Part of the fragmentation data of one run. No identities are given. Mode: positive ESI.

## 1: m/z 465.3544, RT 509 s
<peaks>
(465.355 | 100)
(132.101 | 27)
(137.068 | 17)
(181.123 | 16)
(184.948 | 16)
(190.117 | 15)
(311.289 | 15)
(353.237 | 15)
(311.320 | 13)
(198.964 | 12)
(200.149 | 12)
(299.062 | 10)
(225.037 | 10)
(308.192 | 10)
(150.127 | 10)
(185.007 | 10)
(333.280 | 10)
(368.355 | 10)
(277.163 | 10)
(377.244 | 10)
(262.925 | 9)
(312.317 | 9)
(373.262 | 9)
(393.213 | 9)
(369.359 | 9)
(307.227 | 8)
(407.276 | 8)
(281.189 | 8)
</peaks>

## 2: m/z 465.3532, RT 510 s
<peaks>
(465.352 | 100)
(105.076 | 11)
(253.119 | 10)
(174.131 | 9)
(129.071 | 9)
(351.136 | 8)
(308.018 | 8)
(350.380 | 8)
(351.173 | 7)
(111.079 | 7)
(167.113 | 7)
(255.716 | 7)
(341.349 | 7)
(311.298 | 7)
(184.937 | 6)
(287.060 | 6)
(148.112 | 6)
(354.235 | 6)
(161.063 | 6)
(296.013 | 6)
(353.293 | 6)
(155.945 | 6)
(186.953 | 6)
(368.346 | 6)
(355.070 | 6)
(113.057 | 6)
(345.231 | 6)
(109.098 | 5)
</peaks>

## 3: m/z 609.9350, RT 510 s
<peaks>
(505.326 | 100)
(447.292 | 92)
(157.103 | 90)
(117.091 | 83)
(186.120 | 82)
(563.379 | 72)
(187.122 | 66)
(245.168 | 63)
(389.250 | 62)
(99.083 | 56)
(388.466 | 54)
(108.083 | 53)
(533.851 | 53)
(191.146 | 50)
(206.130 | 50)
(264.187 | 50)
(132.103 | 49)
(177.124 | 49)
(302.198 | 49)
(100.087 | 47)
(251.222 | 47)
(488.187 | 47)
(191.124 | 46)
(345.719 | 46)
(175.131 | 45)
(107.963 | 44)
(385.150 | 44)
(210.053 | 43)
</peaks>

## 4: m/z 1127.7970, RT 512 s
<peaks>
(465.354 | 100)
(466.356 | 42)
(467.359 | 12)
(679.412 | 10)
(489.235 | 5)
(468.372 | 4)
(389.269 | 4)
(475.292 | 4)
(545.308 | 4)
(764.436 | 4)
(252.957 | 4)
(428.260 | 4)
(469.043 | 3)
(640.432 | 3)
(339.171 | 3)
(467.191 | 3)
(878.750 | 3)
(476.304 | 3)
(411.176 | 3)
(461.249 | 3)
(291.730 | 3)
(465.423 | 3)
(244.885 | 3)
(541.595 | 3)
</peaks>

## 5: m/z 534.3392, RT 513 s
<peaks>
(534.338 | 100)
(422.215 | 34)
(497.274 | 11)
(423.218 | 9)
(222.113 | 9)
(251.045 | 7)
(319.277 | 7)
(284.321 | 6)
(424.218 | 6)
(222.136 | 5)
(514.378 | 5)
(166.043 | 5)
(171.110 | 5)
(217.183 | 5)
(461.420 | 5)
(267.135 | 5)
(290.207 | 5)
(503.668 | 5)
(411.346 | 5)
(531.408 | 5)
(95.101 | 5)
(367.140 | 5)
(252.054 | 4)
(309.132 | 4)
(327.337 | 4)
(199.155 | 4)
(404.165 | 4)
(247.089 | 4)
</peaks>

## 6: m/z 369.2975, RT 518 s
<peaks>
(369.299 | 100)
(324.325 | 27)
(183.084 | 13)
(324.364 | 12)
(307.279 | 11)
(294.965 | 11)
(159.119 | 10)
(333.269 | 10)
(190.123 | 9)
(323.993 | 9)
(260.124 | 9)
(106.077 | 8)
(183.184 | 8)
(232.105 | 8)
(244.080 | 8)
(367.234 | 7)
(172.112 | 7)
(218.936 | 6)
(341.312 | 6)
(280.706 | 6)
(325.330 | 6)
(325.896 | 5)
</peaks>

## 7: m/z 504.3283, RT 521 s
<peaks>
(504.330 | 100)
(197.080 | 45)
(392.204 | 35)
(236.130 | 33)
(445.304 | 25)
(444.309 | 23)
(208.127 | 22)
(181.121 | 21)
(123.080 | 20)
(124.110 | 16)
(111.046 | 15)
(162.130 | 15)
(332.185 | 15)
(171.089 | 15)
(335.268 | 14)
(392.280 | 14)
(175.072 | 14)
(105.060 | 14)
(165.163 | 13)
(289.196 | 13)
(395.181 | 13)
(368.424 | 13)
(275.231 | 13)
(385.263 | 13)
(223.884 | 12)
(375.058 | 12)
(179.072 | 12)
(197.042 | 12)
</peaks>

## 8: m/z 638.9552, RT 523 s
<peaks>
(186.124 | 100)
(331.233 | 71)
(447.284 | 70)
(206.139 | 62)
(621.419 | 57)
(175.133 | 52)
(636.400 | 46)
(465.249 | 45)
(626.781 | 45)
(505.333 | 42)
(244.173 | 39)
(157.124 | 37)
(99.082 | 35)
(389.799 | 35)
(233.175 | 34)
(371.236 | 34)
(485.275 | 34)
(578.382 | 34)
(215.141 | 33)
(563.370 | 33)
(470.267 | 31)
(515.754 | 30)
(227.105 | 30)
(564.374 | 30)
(487.341 | 29)
(117.090 | 28)
(158.127 | 28)
(562.378 | 28)
</peaks>

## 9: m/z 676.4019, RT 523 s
<peaks>
(676.404 | 100)
(551.325 | 65)
(495.261 | 25)
(663.441 | 24)
(249.112 | 23)
(306.171 | 20)
(495.277 | 20)
(495.341 | 20)
(589.744 | 20)
(504.346 | 16)
(318.169 | 16)
(272.169 | 16)
(279.162 | 15)
(631.426 | 15)
(270.136 | 14)
(537.467 | 14)
(560.319 | 14)
(505.257 | 14)
(288.160 | 14)
(290.183 | 13)
(617.386 | 13)
(233.148 | 13)
(421.251 | 13)
(674.690 | 13)
(108.046 | 13)
(304.154 | 13)
(234.157 | 13)
(524.326 | 13)
</peaks>

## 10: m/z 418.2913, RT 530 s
<peaks>
(418.291 | 100)
(306.167 | 40)
(416.264 | 15)
(85.064 | 15)
(95.084 | 13)
(81.073 | 12)
(172.138 | 12)
(173.078 | 12)
(362.230 | 11)
(207.093 | 11)
(206.936 | 10)
(123.112 | 10)
(233.124 | 10)
(301.121 | 10)
(352.683 | 10)
(182.901 | 10)
(304.143 | 10)
(184.892 | 10)
(356.325 | 10)
(125.062 | 9)
(149.023 | 9)
(300.256 | 9)
(416.299 | 9)
(107.048 | 9)
(268.185 | 9)
(313.273 | 9)
(382.288 | 8)
(232.102 | 8)
</peaks>

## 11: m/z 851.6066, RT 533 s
<peaks>
(551.499 | 100)
(301.113 | 41)
(851.615 | 38)
(552.507 | 28)
(553.500 | 23)
(302.122 | 22)
(248.124 | 20)
(286.837 | 20)
(545.906 | 19)
(817.059 | 19)
(283.112 | 18)
(603.495 | 18)
(833.977 | 18)
(139.145 | 17)
(434.271 | 16)
(336.040 | 16)
(420.194 | 16)
(199.101 | 15)
(753.471 | 15)
(380.773 | 15)
(465.359 | 15)
(515.230 | 15)
(101.120 | 15)
(649.990 | 15)
(415.979 | 14)
(481.280 | 14)
(521.317 | 14)
(614.208 | 14)
</peaks>

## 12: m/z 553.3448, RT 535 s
<peaks>
(355.069 | 100)
(223.064 | 54)
(371.102 | 36)
(356.070 | 33)
(372.101 | 33)
(258.148 | 31)
(550.625 | 29)
(551.371 | 26)
(378.227 | 24)
(225.053 | 21)
(551.626 | 20)
(235.130 | 20)
(550.370 | 20)
(277.156 | 19)
(373.093 | 17)
(297.078 | 16)
(255.125 | 16)
(276.159 | 16)
(413.271 | 16)
(148.071 | 15)
(149.069 | 14)
(175.090 | 14)
(283.258 | 14)
(301.208 | 13)
(434.288 | 13)
(502.682 | 13)
(357.071 | 13)
(67.092 | 13)
</peaks>

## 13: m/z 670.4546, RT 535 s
<peaks>
(670.456 | 100)
(215.145 | 41)
(388.246 | 30)
(361.207 | 25)
(447.294 | 22)
(216.153 | 20)
(144.950 | 20)
(305.147 | 20)
(186.122 | 19)
(253.169 | 19)
(364.328 | 19)
(197.115 | 18)
(520.206 | 18)
(117.086 | 18)
(337.021 | 17)
(315.201 | 16)
(551.284 | 16)
(273.160 | 16)
(437.305 | 16)
(668.364 | 16)
(118.092 | 16)
(244.164 | 16)
(270.185 | 16)
(348.140 | 16)
(266.178 | 15)
(157.121 | 15)
(545.294 | 15)
(555.011 | 14)
</peaks>

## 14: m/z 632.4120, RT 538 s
<peaks>
(632.411 | 100)
(460.262 | 18)
(520.291 | 16)
(572.390 | 14)
(573.396 | 13)
(630.407 | 10)
(576.378 | 6)
(575.365 | 6)
(517.286 | 5)
(461.266 | 5)
(251.086 | 5)
(269.101 | 5)
(518.272 | 4)
(301.211 | 4)
(521.302 | 4)
(302.215 | 4)
(499.282 | 4)
(249.743 | 4)
(629.416 | 4)
(218.145 | 4)
(577.417 | 3)
(519.269 | 3)
(522.253 | 3)
(348.138 | 3)
(116.993 | 3)
(244.139 | 3)
(540.310 | 3)
(249.112 | 3)
</peaks>

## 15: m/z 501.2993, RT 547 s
<peaks>
(501.293 | 100)
(283.317 | 17)
(481.342 | 16)
(443.320 | 14)
(313.267 | 14)
(189.017 | 13)
(209.130 | 13)
(107.050 | 12)
(311.181 | 12)
(390.074 | 12)
(330.152 | 12)
(314.151 | 11)
(120.968 | 11)
(226.950 | 11)
(393.005 | 11)
(236.087 | 11)
(184.893 | 11)
(327.157 | 11)
(400.238 | 11)
(413.300 | 11)
(307.210 | 10)
(337.274 | 10)
(381.298 | 10)
(467.353 | 10)
(411.286 | 10)
(195.061 | 9)
(251.159 | 9)
(257.158 | 9)
</peaks>

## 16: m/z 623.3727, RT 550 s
<peaks>
(623.375 | 100)
(621.352 | 37)
(239.092 | 36)
(421.254 | 32)
(221.084 | 28)
(193.088 | 27)
(521.397 | 22)
(137.136 | 19)
(117.094 | 18)
(422.349 | 18)
(568.382 | 18)
(173.131 | 17)
(198.866 | 17)
(335.196 | 17)
(121.101 | 17)
(153.118 | 17)
(457.985 | 16)
(389.168 | 16)
(457.304 | 16)
(116.088 | 16)
(275.053 | 16)
(294.736 | 16)
(452.309 | 16)
(510.221 | 16)
(115.078 | 15)
(195.097 | 15)
(243.130 | 15)
(281.139 | 15)
</peaks>

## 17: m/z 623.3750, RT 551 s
<peaks>
(623.373 | 100)
(621.356 | 38)
(239.092 | 36)
(515.989 | 22)
(308.151 | 21)
(124.115 | 20)
(340.184 | 20)
(421.255 | 20)
(352.296 | 19)
(132.101 | 19)
(333.963 | 19)
(182.114 | 18)
(585.370 | 18)
(133.072 | 18)
(148.020 | 18)
(221.091 | 18)
(457.330 | 18)
(258.147 | 17)
(580.335 | 17)
(166.094 | 17)
(180.100 | 17)
(176.081 | 17)
(175.072 | 16)
(455.983 | 16)
(255.077 | 16)
(263.089 | 16)
(469.362 | 16)
(621.414 | 16)
</peaks>

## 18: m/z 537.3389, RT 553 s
<peaks>
(537.338 | 100)
(139.071 | 31)
(535.327 | 28)
(193.049 | 21)
(213.079 | 21)
(236.129 | 21)
(281.294 | 19)
(195.066 | 19)
(425.215 | 17)
(519.395 | 17)
(282.281 | 16)
(455.440 | 16)
(423.260 | 16)
(419.233 | 16)
(237.132 | 15)
(481.266 | 15)
(139.040 | 15)
(218.110 | 15)
(237.071 | 14)
(297.150 | 14)
(155.176 | 14)
(167.074 | 14)
(166.057 | 14)
(361.323 | 14)
(193.075 | 13)
(393.257 | 13)
(169.083 | 13)
(175.046 | 13)
</peaks>

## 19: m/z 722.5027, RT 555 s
<peaks>
(685.435 | 100)
(686.440 | 15)
(578.522 | 13)
(663.457 | 8)
(608.388 | 7)
(607.388 | 7)
(551.327 | 7)
(577.538 | 6)
(550.300 | 5)
(553.321 | 5)
(577.507 | 5)
(661.398 | 4)
(329.924 | 4)
(523.476 | 4)
(133.090 | 4)
(685.535 | 4)
(555.995 | 4)
(720.435 | 4)
(191.023 | 4)
(226.124 | 4)
(165.161 | 4)
(425.328 | 4)
(496.255 | 4)
(259.081 | 4)
(185.900 | 3)
(301.242 | 3)
(495.276 | 3)
(662.429 | 3)
</peaks>

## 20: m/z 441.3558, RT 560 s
<peaks>
(441.353 | 100)
(177.098 | 15)
(328.191 | 15)
(168.040 | 14)
(307.105 | 13)
(107.050 | 12)
(97.027 | 11)
(167.033 | 11)
(212.240 | 11)
(111.115 | 10)
(219.183 | 10)
(105.072 | 10)
(438.498 | 10)
(439.356 | 10)
(221.130 | 9)
(119.084 | 9)
(354.284 | 9)
(435.300 | 9)
(439.403 | 9)
(341.232 | 8)
(394.409 | 8)
(188.949 | 8)
(132.104 | 8)
(103.050 | 8)
(265.115 | 8)
(243.282 | 7)
(390.161 | 7)
(254.253 | 7)
</peaks>

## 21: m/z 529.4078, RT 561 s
<peaks>
(529.405 | 100)
(185.082 | 50)
(184.888 | 17)
(265.258 | 17)
(211.034 | 16)
(87.044 | 16)
(211.061 | 15)
(230.201 | 14)
(261.133 | 14)
(168.081 | 13)
(450.941 | 13)
(88.116 | 12)
(167.069 | 12)
(201.095 | 12)
(418.261 | 12)
(485.349 | 12)
(139.080 | 11)
(487.318 | 11)
(180.105 | 11)
(250.111 | 11)
(152.047 | 11)
(290.143 | 11)
(482.376 | 11)
(233.914 | 10)
(331.239 | 10)
(155.082 | 10)
(210.120 | 10)
(327.229 | 10)
</peaks>

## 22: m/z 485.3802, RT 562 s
<peaks>
(485.382 | 100)
(482.445 | 9)
(171.117 | 8)
(447.267 | 8)
(185.131 | 8)
(193.047 | 7)
(184.888 | 7)
(483.184 | 7)
(264.174 | 7)
(399.967 | 7)
(211.161 | 7)
(220.967 | 7)
(243.853 | 7)
(377.190 | 7)
(227.102 | 6)
(362.995 | 6)
(226.076 | 6)
(452.217 | 6)
(228.221 | 6)
(364.925 | 6)
(460.378 | 6)
(438.386 | 6)
(259.926 | 5)
(380.987 | 5)
(293.124 | 5)
(367.108 | 5)
(283.276 | 5)
(325.136 | 5)
</peaks>

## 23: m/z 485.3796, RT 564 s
<peaks>
(485.380 | 100)
(254.158 | 11)
(270.250 | 10)
(265.199 | 10)
(460.372 | 9)
(482.446 | 9)
(401.327 | 8)
(383.104 | 8)
(301.052 | 8)
(187.076 | 7)
(332.217 | 7)
(426.300 | 7)
(153.051 | 7)
(292.212 | 7)
(133.083 | 7)
(273.170 | 7)
(346.865 | 7)
(371.195 | 7)
(239.080 | 6)
(176.065 | 6)
(479.089 | 6)
(225.078 | 6)
(458.375 | 6)
(101.943 | 6)
(256.259 | 6)
(198.955 | 5)
(437.238 | 5)
(482.253 | 5)
</peaks>

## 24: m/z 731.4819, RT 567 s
<peaks>
(686.435 | 100)
(195.002 | 67)
(687.442 | 65)
(728.501 | 55)
(731.486 | 51)
(184.075 | 40)
(688.445 | 36)
(728.996 | 34)
(729.499 | 27)
(591.526 | 25)
(311.112 | 23)
(110.080 | 18)
(537.357 | 18)
(473.813 | 18)
(175.132 | 17)
(117.089 | 16)
(323.171 | 16)
(475.875 | 16)
(301.228 | 15)
(90.067 | 15)
(265.102 | 15)
(589.543 | 15)
(408.203 | 15)
(654.428 | 15)
(90.994 | 14)
(728.849 | 14)
(390.255 | 14)
(557.702 | 14)
</peaks>

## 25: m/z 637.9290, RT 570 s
<peaks>
(636.410 | 100)
(635.374 | 48)
(635.421 | 41)
(203.125 | 39)
(634.417 | 34)
(87.044 | 33)
(271.126 | 27)
(175.135 | 22)
(186.134 | 22)
(211.100 | 21)
(200.123 | 21)
(175.090 | 20)
(261.179 | 20)
(249.112 | 20)
(229.138 | 19)
(118.095 | 18)
(151.154 | 18)
(287.687 | 18)
(356.292 | 17)
(381.263 | 17)
(297.125 | 17)
(311.100 | 17)
(483.551 | 17)
(576.393 | 17)
(212.100 | 16)
(213.098 | 16)
(211.063 | 16)
(623.377 | 16)
</peaks>

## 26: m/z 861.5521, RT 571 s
<peaks>
(471.237 | 100)
(527.299 | 71)
(416.179 | 48)
(199.128 | 44)
(528.302 | 42)
(563.221 | 41)
(415.176 | 37)
(581.239 | 29)
(619.289 | 28)
(582.234 | 26)
(685.430 | 23)
(638.313 | 17)
(676.349 | 17)
(213.144 | 16)
(83.046 | 16)
(675.359 | 15)
(309.247 | 15)
(472.237 | 15)
(732.413 | 15)
(528.376 | 15)
(163.118 | 15)
(637.298 | 15)
(720.468 | 14)
(169.188 | 14)
(259.157 | 14)
(197.112 | 13)
(622.334 | 13)
(408.773 | 13)
</peaks>

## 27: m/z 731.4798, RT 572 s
<peaks>
(686.435 | 100)
(731.478 | 63)
(687.437 | 51)
(195.002 | 42)
(728.999 | 36)
(728.493 | 30)
(688.445 | 30)
(184.074 | 21)
(729.491 | 19)
(649.461 | 14)
(671.467 | 13)
(686.537 | 13)
(96.093 | 12)
(297.211 | 12)
(591.541 | 12)
(434.233 | 11)
(105.070 | 11)
(685.441 | 10)
(310.086 | 10)
(249.111 | 10)
(311.292 | 10)
(380.331 | 10)
(258.898 | 10)
(561.477 | 10)
(672.474 | 10)
(691.476 | 10)
(164.997 | 10)
(132.101 | 9)
</peaks>

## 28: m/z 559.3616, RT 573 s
<peaks>
(559.369 | 100)
(241.069 | 93)
(242.070 | 43)
(197.078 | 38)
(377.224 | 35)
(177.090 | 35)
(315.133 | 33)
(68.961 | 30)
(214.080 | 24)
(311.232 | 24)
(169.048 | 23)
(169.095 | 22)
(123.080 | 22)
(184.882 | 21)
(209.083 | 21)
(179.072 | 20)
(215.089 | 20)
(301.248 | 20)
(391.224 | 20)
(421.327 | 20)
(411.276 | 20)
(503.330 | 20)
(187.143 | 20)
(151.074 | 19)
(367.283 | 19)
(557.166 | 19)
(517.144 | 19)
(327.212 | 19)
</peaks>

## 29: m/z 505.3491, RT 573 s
<peaks>
(505.347 | 100)
(503.288 | 34)
(393.226 | 29)
(391.208 | 23)
(213.080 | 19)
(371.170 | 17)
(189.944 | 16)
(283.259 | 15)
(503.332 | 15)
(267.268 | 14)
(210.797 | 14)
(437.234 | 14)
(231.098 | 14)
(394.226 | 14)
(415.383 | 14)
(279.083 | 13)
(168.055 | 12)
(346.809 | 12)
(214.251 | 11)
(457.285 | 11)
(349.279 | 11)
(457.255 | 11)
(503.408 | 11)
(247.073 | 10)
(381.984 | 10)
(282.093 | 10)
(465.305 | 10)
(184.888 | 10)
</peaks>

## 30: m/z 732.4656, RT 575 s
<peaks>
(732.469 | 100)
(195.002 | 43)
(672.444 | 27)
(687.435 | 26)
(728.996 | 18)
(184.074 | 14)
(663.445 | 13)
(306.168 | 13)
(688.449 | 12)
(671.453 | 12)
(336.175 | 12)
(729.511 | 11)
(260.156 | 10)
(366.189 | 10)
(538.500 | 10)
(290.168 | 10)
(482.318 | 9)
(537.488 | 8)
(671.515 | 8)
(728.614 | 8)
(591.540 | 8)
(560.321 | 7)
(281.099 | 7)
(632.409 | 7)
(379.316 | 7)
(730.462 | 7)
(654.925 | 7)
(686.436 | 7)
</peaks>

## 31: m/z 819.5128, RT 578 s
<peaks>
(819.504 | 100)
(817.513 | 39)
(685.437 | 31)
(758.509 | 31)
(757.490 | 30)
(816.489 | 30)
(157.085 | 25)
(336.151 | 24)
(295.157 | 23)
(332.194 | 21)
(89.059 | 18)
(736.452 | 18)
(362.189 | 17)
(760.463 | 17)
(276.135 | 17)
(179.110 | 17)
(442.216 | 17)
(379.205 | 16)
(244.136 | 16)
(151.075 | 14)
(255.163 | 14)
(260.125 | 14)
(686.446 | 14)
(370.216 | 14)
(670.561 | 14)
(690.396 | 14)
(704.365 | 14)
(546.385 | 14)
</peaks>

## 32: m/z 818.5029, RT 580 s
<peaks>
(818.500 | 100)
(685.423 | 37)
(758.483 | 25)
(816.499 | 20)
(816.579 | 17)
(286.183 | 17)
(686.425 | 17)
(332.185 | 16)
(135.079 | 15)
(736.554 | 14)
(757.502 | 14)
(216.972 | 13)
(165.012 | 12)
(593.318 | 12)
(429.219 | 12)
(511.267 | 12)
(337.156 | 11)
(561.450 | 11)
(816.629 | 11)
(215.181 | 11)
(291.211 | 11)
(392.204 | 11)
(506.256 | 11)
(212.086 | 11)
(265.102 | 11)
(293.137 | 11)
(201.107 | 11)
(455.189 | 11)
</peaks>

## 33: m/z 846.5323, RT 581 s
<peaks>
(846.534 | 100)
(844.542 | 34)
(843.539 | 26)
(844.525 | 24)
(551.494 | 17)
(843.643 | 17)
(842.648 | 16)
(844.642 | 15)
(783.516 | 14)
(237.111 | 13)
(784.497 | 12)
(669.320 | 12)
(89.061 | 11)
(729.448 | 11)
(488.221 | 11)
(561.412 | 11)
(463.300 | 10)
(406.183 | 10)
(407.187 | 10)
(521.258 | 10)
(490.275 | 10)
(786.514 | 10)
(397.236 | 10)
(635.376 | 10)
(349.124 | 10)
(358.163 | 10)
(674.373 | 10)
(271.156 | 9)
</peaks>

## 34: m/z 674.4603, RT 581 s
<peaks>
(674.457 | 100)
(293.171 | 65)
(672.448 | 37)
(491.338 | 28)
(671.458 | 24)
(279.088 | 22)
(537.480 | 21)
(561.325 | 21)
(568.416 | 21)
(483.369 | 20)
(80.879 | 19)
(548.403 | 19)
(671.373 | 19)
(544.320 | 18)
(185.166 | 17)
(186.133 | 17)
(498.345 | 17)
(545.326 | 17)
(672.724 | 16)
(125.149 | 16)
(251.092 | 16)
(671.536 | 16)
(319.228 | 15)
(583.389 | 15)
(195.063 | 15)
(279.239 | 15)
(504.270 | 15)
(564.336 | 15)
</peaks>

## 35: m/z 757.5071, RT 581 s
<peaks>
(757.503 | 100)
(117.088 | 44)
(215.144 | 44)
(362.159 | 43)
(132.099 | 33)
(175.134 | 29)
(429.157 | 28)
(380.174 | 28)
(755.529 | 26)
(117.101 | 25)
(115.083 | 25)
(326.129 | 22)
(324.168 | 21)
(607.384 | 21)
(176.146 | 20)
(319.220 | 20)
(443.353 | 20)
(583.370 | 20)
(289.053 | 20)
(755.295 | 20)
(477.306 | 19)
(206.136 | 19)
(273.184 | 18)
(630.354 | 18)
(137.103 | 18)
(381.167 | 18)
(229.141 | 18)
(478.188 | 18)
</peaks>

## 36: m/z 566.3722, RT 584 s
<peaks>
(197.079 | 100)
(563.349 | 29)
(179.070 | 17)
(198.082 | 17)
(564.358 | 16)
(506.348 | 16)
(505.347 | 15)
(279.083 | 14)
(453.244 | 13)
(214.082 | 13)
(181.083 | 11)
(135.082 | 11)
(153.059 | 11)
(199.093 | 11)
(310.315 | 11)
(371.169 | 11)
(566.371 | 10)
(149.059 | 10)
(241.106 | 10)
(392.207 | 9)
(213.077 | 9)
(451.225 | 9)
(153.093 | 9)
(281.096 | 9)
(451.275 | 9)
(161.063 | 8)
(280.092 | 8)
(393.226 | 8)
</peaks>

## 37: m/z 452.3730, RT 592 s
<peaks>
(413.265 | 100)
(301.139 | 43)
(414.268 | 21)
(189.014 | 17)
(171.005 | 13)
(302.150 | 9)
(190.090 | 7)
(230.977 | 5)
(182.113 | 4)
(151.151 | 4)
(305.320 | 4)
(241.234 | 4)
(431.265 | 4)
(210.108 | 4)
(449.182 | 4)
(137.094 | 4)
(168.140 | 4)
(165.107 | 4)
(192.101 | 4)
(162.096 | 4)
(312.356 | 4)
(136.111 | 3)
(433.414 | 3)
(413.057 | 3)
(415.272 | 3)
(414.351 | 3)
(435.233 | 3)
(240.238 | 3)
</peaks>

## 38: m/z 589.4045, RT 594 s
<peaks>
(199.130 | 100)
(200.138 | 27)
(190.123 | 17)
(413.267 | 16)
(188.107 | 15)
(286.145 | 15)
(462.287 | 12)
(360.211 | 12)
(378.227 | 12)
(129.114 | 8)
(247.204 | 8)
(258.147 | 8)
(189.093 | 8)
(96.083 | 7)
(291.207 | 7)
(193.119 | 7)
(301.134 | 7)
(115.858 | 7)
(395.448 | 7)
(247.164 | 6)
(391.033 | 6)
(406.228 | 6)
(197.113 | 6)
(226.124 | 6)
(167.031 | 6)
(280.143 | 6)
(229.123 | 6)
(245.114 | 6)
</peaks>

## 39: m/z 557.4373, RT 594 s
<peaks>
(557.437 | 100)
(555.408 | 27)
(498.358 | 23)
(413.264 | 22)
(209.114 | 13)
(386.226 | 13)
(448.259 | 12)
(446.249 | 12)
(317.187 | 11)
(414.244 | 11)
(274.105 | 11)
(254.138 | 10)
(327.226 | 8)
(187.095 | 8)
(120.088 | 8)
(303.146 | 8)
(273.167 | 8)
(394.397 | 8)
(190.123 | 8)
(331.164 | 8)
(234.112 | 7)
(133.063 | 7)
(298.286 | 7)
(387.229 | 7)
(149.023 | 7)
(267.064 | 7)
(180.105 | 7)
(195.069 | 7)
</peaks>

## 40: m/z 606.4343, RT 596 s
<peaks>
(606.434 | 100)
(276.160 | 82)
(336.177 | 70)
(258.148 | 69)
(434.289 | 53)
(322.165 | 45)
(235.131 | 41)
(217.122 | 31)
(259.149 | 30)
(190.126 | 26)
(603.410 | 25)
(323.167 | 25)
(494.313 | 23)
(604.409 | 21)
(277.164 | 21)
(435.288 | 20)
(382.182 | 19)
(234.149 | 17)
(207.099 | 17)
(189.130 | 16)
(171.125 | 15)
(87.050 | 15)
(436.295 | 15)
(149.100 | 14)
(258.195 | 14)
(304.152 | 13)
(365.178 | 13)
(364.181 | 13)
</peaks>

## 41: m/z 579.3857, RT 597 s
<peaks>
(579.384 | 100)
(577.370 | 37)
(467.258 | 24)
(193.086 | 8)
(466.247 | 8)
(465.248 | 8)
(521.314 | 6)
(576.395 | 6)
(470.978 | 5)
(320.777 | 5)
(576.462 | 5)
(158.966 | 5)
(213.111 | 5)
(285.146 | 4)
(390.863 | 4)
(404.880 | 4)
(156.071 | 4)
(225.081 | 4)
(232.142 | 4)
(406.209 | 4)
(549.167 | 4)
(426.202 | 4)
(282.985 | 4)
(333.131 | 4)
(409.192 | 4)
(518.362 | 4)
(194.115 | 4)
(239.179 | 4)
</peaks>

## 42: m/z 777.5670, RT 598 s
<peaks>
(777.568 | 100)
(175.131 | 25)
(117.091 | 19)
(607.399 | 16)
(233.180 | 15)
(186.118 | 15)
(349.254 | 14)
(552.322 | 13)
(758.599 | 12)
(498.341 | 10)
(642.007 | 10)
(200.124 | 10)
(45.957 | 10)
(157.101 | 9)
(173.120 | 9)
(115.113 | 9)
(215.149 | 9)
(264.167 | 9)
(606.360 | 9)
(469.991 | 9)
(185.139 | 9)
(388.231 | 9)
(456.280 | 9)
(473.281 | 9)
(131.030 | 9)
(286.783 | 8)
(662.492 | 8)
(774.486 | 8)
</peaks>

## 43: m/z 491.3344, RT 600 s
<peaks>
(491.336 | 100)
(379.208 | 52)
(379.241 | 21)
(488.364 | 17)
(296.911 | 15)
(98.919 | 15)
(489.313 | 15)
(211.994 | 12)
(347.181 | 12)
(267.126 | 12)
(157.087 | 11)
(263.083 | 11)
(289.142 | 11)
(433.326 | 11)
(489.396 | 11)
(312.996 | 11)
(341.096 | 11)
(433.290 | 10)
(488.420 | 10)
(432.409 | 10)
(377.196 | 10)
(249.074 | 10)
(428.388 | 10)
(453.313 | 10)
(184.893 | 10)
(235.138 | 10)
(283.176 | 10)
(225.085 | 9)
</peaks>

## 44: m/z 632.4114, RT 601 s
<peaks>
(632.416 | 100)
(520.290 | 40)
(630.433 | 24)
(251.143 | 21)
(408.174 | 20)
(629.420 | 19)
(629.455 | 17)
(364.292 | 17)
(57.897 | 16)
(343.177 | 15)
(147.083 | 14)
(305.244 | 14)
(106.046 | 13)
(203.102 | 13)
(629.796 | 13)
(242.283 | 13)
(310.150 | 13)
(284.845 | 13)
(519.069 | 13)
(132.104 | 12)
(353.226 | 12)
(283.267 | 12)
(481.377 | 12)
(521.288 | 12)
(476.309 | 12)
(555.067 | 12)
(556.539 | 12)
(238.104 | 11)
</peaks>

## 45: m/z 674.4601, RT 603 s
<peaks>
(674.458 | 100)
(237.075 | 18)
(239.089 | 16)
(672.448 | 15)
(255.084 | 14)
(200.163 | 13)
(217.121 | 13)
(156.136 | 13)
(219.063 | 12)
(537.474 | 11)
(561.323 | 11)
(505.285 | 11)
(293.169 | 10)
(619.413 | 10)
(386.208 | 9)
(100.078 | 9)
(575.251 | 9)
(323.178 | 9)
(191.952 | 9)
(200.881 | 9)
(142.128 | 8)
(337.169 | 8)
(506.290 | 8)
(654.692 | 8)
(111.042 | 8)
(427.270 | 8)
(502.310 | 8)
(234.109 | 8)
</peaks>

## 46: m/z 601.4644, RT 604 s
<peaks>
(601.464 | 100)
(422.255 | 9)
(421.253 | 8)
(599.498 | 6)
(249.185 | 5)
(179.109 | 5)
(491.332 | 5)
(449.060 | 5)
(591.527 | 5)
(599.585 | 5)
(546.376 | 5)
(584.523 | 5)
(178.110 | 4)
(518.091 | 4)
(553.387 | 4)
(599.386 | 4)
(205.107 | 4)
(193.083 | 4)
(323.167 | 4)
(351.229 | 4)
(283.273 | 4)
(323.203 | 4)
(595.940 | 4)
(217.116 | 4)
(255.049 | 4)
(391.205 | 4)
(550.337 | 4)
(129.059 | 4)
</peaks>

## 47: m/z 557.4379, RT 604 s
<peaks>
(557.438 | 100)
(500.363 | 6)
(346.932 | 6)
(135.120 | 6)
(546.380 | 5)
(534.724 | 5)
(504.217 | 5)
(107.967 | 5)
(175.072 | 5)
(244.847 | 5)
(457.032 | 5)
(155.085 | 4)
(231.098 | 4)
(432.760 | 4)
(554.908 | 4)
(89.903 | 4)
(205.135 | 4)
(399.288 | 4)
(525.857 | 4)
(145.062 | 4)
(340.296 | 4)
(514.603 | 4)
(481.215 | 4)
(521.317 | 4)
(555.249 | 4)
(139.073 | 4)
(402.268 | 4)
(446.240 | 4)
</peaks>

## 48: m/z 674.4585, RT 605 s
<peaks>
(674.456 | 100)
(672.444 | 29)
(617.399 | 19)
(200.163 | 18)
(239.093 | 16)
(255.082 | 14)
(367.226 | 13)
(562.327 | 13)
(237.077 | 13)
(294.133 | 12)
(313.158 | 12)
(614.430 | 10)
(137.059 | 9)
(448.290 | 9)
(279.096 | 9)
(610.465 | 9)
(619.414 | 9)
(294.200 | 8)
(565.308 | 8)
(240.164 | 8)
(240.093 | 8)
(308.161 | 8)
(274.110 | 8)
(263.179 | 7)
(449.359 | 7)
(642.431 | 7)
(159.063 | 7)
(407.248 | 7)
</peaks>

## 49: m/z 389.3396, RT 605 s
<peaks>
(149.024 | 100)
(387.194 | 13)
(275.119 | 9)
(105.072 | 9)
(106.073 | 8)
(111.044 | 8)
(150.031 | 8)
(247.030 | 7)
(219.203 | 7)
(283.149 | 7)
(341.200 | 7)
(129.055 | 6)
(207.133 | 6)
(214.182 | 6)
(276.095 | 6)
(387.227 | 6)
(387.264 | 6)
(274.176 | 5)
(331.204 | 5)
(347.810 | 5)
(162.986 | 5)
(162.048 | 5)
(285.261 | 5)
(296.318 | 5)
(256.826 | 4)
(280.173 | 4)
(334.239 | 4)
(349.358 | 4)
</peaks>

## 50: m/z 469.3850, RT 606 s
<peaks>
(469.384 | 100)
(425.287 | 11)
(467.464 | 8)
(95.088 | 7)
(157.084 | 6)
(356.100 | 6)
(198.965 | 6)
(239.154 | 6)
(434.400 | 6)
(267.077 | 5)
(349.179 | 5)
(222.091 | 5)
(283.276 | 5)
(405.160 | 5)
(466.528 | 5)
(203.873 | 5)
(429.195 | 5)
(427.294 | 5)
(184.891 | 5)
(327.211 | 4)
(355.115 | 4)
(467.534 | 4)
(137.866 | 4)
(372.253 | 4)
(311.092 | 4)
(466.430 | 4)
(400.894 | 4)
(454.350 | 4)
</peaks>

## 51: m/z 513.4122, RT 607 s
<peaks>
(513.412 | 100)
(440.178 | 1)
(177.090 | 1)
(479.302 | 1)
(511.398 | 1)
(245.084 | 1)
(427.935 | 1)
(312.349 | 1)
(316.176 | 1)
(460.029 | 1)
(419.176 | 1)
(167.110 | 1)
(212.104 | 1)
(481.520 | 1)
(283.268 | 1)
(414.238 | 1)
(197.084 | 1)
(485.353 | 1)
(289.098 | 1)
(446.671 | 1)
(219.174 | 1)
(302.122 | 1)
(376.330 | 1)
(508.805 | 1)
(411.676 | 1)
(503.565 | 1)
(260.211 | 1)
(191.171 | 1)
</peaks>

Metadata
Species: Pseudomonas aeruginosa
MS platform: maXis
Study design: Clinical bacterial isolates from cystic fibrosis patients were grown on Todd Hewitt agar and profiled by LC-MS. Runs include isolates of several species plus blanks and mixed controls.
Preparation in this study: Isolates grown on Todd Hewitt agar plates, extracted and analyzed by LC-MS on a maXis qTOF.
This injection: medium: Todd Hewitt agar; material: clinical isolate from cystic fibrosis patient
Study: CF Strains Todd Hewitt Agar
Keywords: Cystic fibrosis, bacterial isolates
